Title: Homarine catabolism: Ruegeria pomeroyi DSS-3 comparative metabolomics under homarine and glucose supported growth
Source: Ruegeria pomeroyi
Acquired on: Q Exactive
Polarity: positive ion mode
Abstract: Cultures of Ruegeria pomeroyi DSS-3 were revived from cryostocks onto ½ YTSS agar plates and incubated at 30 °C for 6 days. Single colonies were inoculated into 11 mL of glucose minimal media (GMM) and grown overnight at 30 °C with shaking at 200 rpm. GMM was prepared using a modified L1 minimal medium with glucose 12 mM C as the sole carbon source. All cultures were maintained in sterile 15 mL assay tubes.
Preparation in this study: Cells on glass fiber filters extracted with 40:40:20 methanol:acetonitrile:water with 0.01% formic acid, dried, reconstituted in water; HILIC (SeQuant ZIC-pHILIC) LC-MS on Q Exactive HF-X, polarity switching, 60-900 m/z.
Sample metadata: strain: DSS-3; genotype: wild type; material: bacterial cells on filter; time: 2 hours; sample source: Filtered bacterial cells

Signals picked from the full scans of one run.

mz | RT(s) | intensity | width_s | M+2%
170.0926 | 409 | 3.1e4 | 5 | -
124.0395 | 409 | 1.7e4 | 28 | -
142.0976 | 409 | 1.7e4 | 8 | -
139.0503 | 411 | 3.4e4 | 15 | -
189.1235 | 412 | 4.1e4 | 23 | -
148.0970 | 413 | 6.5e4 | 20 | -
123.0808 | 413 | 3.0e4 | 71 | -
212.1646 | 414 | 1.6e4 | 40 | -
163.0796 | 415 | 6.3e4 | 19 | -
84.0450 | 416 | 8.3e4 | 21 | -
266.1000 | 416 | 1.8e4 | 45 | -
170.1004 | 416 | 1.6e4 | 49 | -
149.0823 | 417 | 1.7e5 | 3 | -
102.0667 | 417 | 1.7e5 | 4 | -
126.0664 | 417 | 1.7e5 | 3 | -
87.0923 | 417 | 1.7e5 | 4 | -
125.0824 | 417 | 1.6e5 | 5 | -
84.0563 | 417 | 1.5e5 | 4 | -
150.1027 | 417 | 1.4e5 | 3 | -
111.0921 | 417 | 1.4e5 | 3 | -
117.0662 | 417 | 1.4e5 | 3 | -
125.0712 | 417 | 1.4e5 | 4 | -
126.1028 | 417 | 1.3e5 | 3 | -
115.0869 | 417 | 1.3e5 | 3 | -
113.0713 | 417 | 1.2e5 | 4 | -
152.0819 | 417 | 1.2e5 | 3 | -
138.0663 | 417 | 1.2e5 | 4 | -
127.0868 | 417 | 1.1e5 | 4 | -
114.0665 | 417 | 1.1e5 | 5 | -
232.1194 | 417 | 9.9e4 | 3 | -
156.0769 | 417 | 9.6e4 | 4 | -
176.0931 | 417 | 9.6e4 | 3 | -
128.0820 | 417 | 9.6e4 | 4 | -
145.0973 | 417 | 9.5e4 | 4 | -
131.0817 | 417 | 8.7e4 | 4 | -
100.0510 | 417 | 8.4e4 | 4 | -
204.1243 | 417 | 7.5e4 | 3 | -
108.0560 | 417 | 7.2e4 | 3 | -
233.1145 | 417 | 7.2e4 | 4 | -
195.0879 | 417 | 6.1e4 | 4 | -
96.0562 | 417 | 5.0e4 | 5 | -
99.0922 | 417 | 4.9e4 | 4 | -
135.0666 | 417 | 4.2e4 | 4 | -
228.1239 | 417 | 4.0e4 | 6 | -
109.0765 | 418 | 1.0e5 | 4 | -
568.2969 | 418 | 8.4e4 | 3 | -
111.0669 | 418 | 4.4e4 | 6 | -
226.1076 | 418 | 2.0e4 | 19 | -
196.0810 | 418 | 2.0e4 | 12 | -
171.0765 | 418 | 1.8e4 | 17 | -
130.0501 | 420 | 1.1e5 | 22 | -
116.0709 | 420 | 8.2e4 | 31 | -
145.0496 | 420 | 4.5e4 | 20 | -
172.1697 | 420 | 2.1e4 | 32 | -
139.0503 | 421 | 3.2e4 | 12 | -
67.0299 | 421 | 1.8e4 | 17 | -
62.0608 | 422 | 1.9e5 | 115 | -
317.1917 | 422 | 2.3e4 | 20 | -
210.0794 | 422 | 2.3e4 | 17 | -
138.0882 | 423 | 1.3e5 | 7 | -
292.0356 | 423 | 2.2e4 | 9 | -
158.0813 | 424 | 3.2e4 | 56 | -
184.0581 | 424 | 2.0e4 | 26 | -
423.1829 | 424 | 1.9e4 | 50 | -
189.1387 | 424 | 1.8e4 | 9 | -
78.9564 | 424 | 1.8e4 | 48 | -
101.0350 | 424 | 1.8e4 | 10 | -
356.8805 | 425 | 2.3e4 | 37 | -
180.1020 | 425 | 2.2e4 | 54 | -
332.1621 | 425 | 1.9e4 | 14 | -
173.1287 | 426 | 2.4e4 | 21 | -
552.8710 | 426 | 2.0e4 | 54 | -
120.0658 | 426 | 2.0e4 | 37 | -
133.0636 | 426 | 1.9e4 | 25 | -
96.0561 | 427 | 1.9e5 | 5 | -
195.0878 | 427 | 1.8e5 | 6 | -
81.0454 | 427 | 1.8e5 | 55 | -
157.0972 | 427 | 1.5e5 | 4 | -
142.0611 | 427 | 1.5e5 | 7 | -
117.1025 | 427 | 1.4e5 | 8 | -
129.0660 | 427 | 1.3e5 | 4 | -
107.0607 | 427 | 1.3e5 | 5 | -
113.1077 | 427 | 1.3e5 | 5 | -
170.1289 | 427 | 1.1e5 | 6 | -
127.0615 | 427 | 9.9e4 | 6 | -
169.0973 | 427 | 9.8e4 | 4 | -
130.0612 | 427 | 9.6e4 | 4 | -
262.1415 | 427 | 9.4e4 | 4 | -
270.1470 | 427 | 9.3e4 | 7 | -
228.1240 | 427 | 9.0e4 | 5 | -
69.0455 | 427 | 8.8e4 | 7 | -
103.0507 | 427 | 8.8e4 | 5 | -
114.0553 | 427 | 8.1e4 | 6 | -
132.0769 | 427 | 8.1e4 | 5 | -
120.0559 | 427 | 7.9e4 | 4 | -
245.1507 | 427 | 7.2e4 | 7 | -
217.1084 | 427 | 7.2e4 | 5 | -
257.1503 | 427 | 7.1e4 | 6 | -
93.0453 | 427 | 6.8e4 | 5 | -
96.0449 | 427 | 6.5e4 | 4 | -
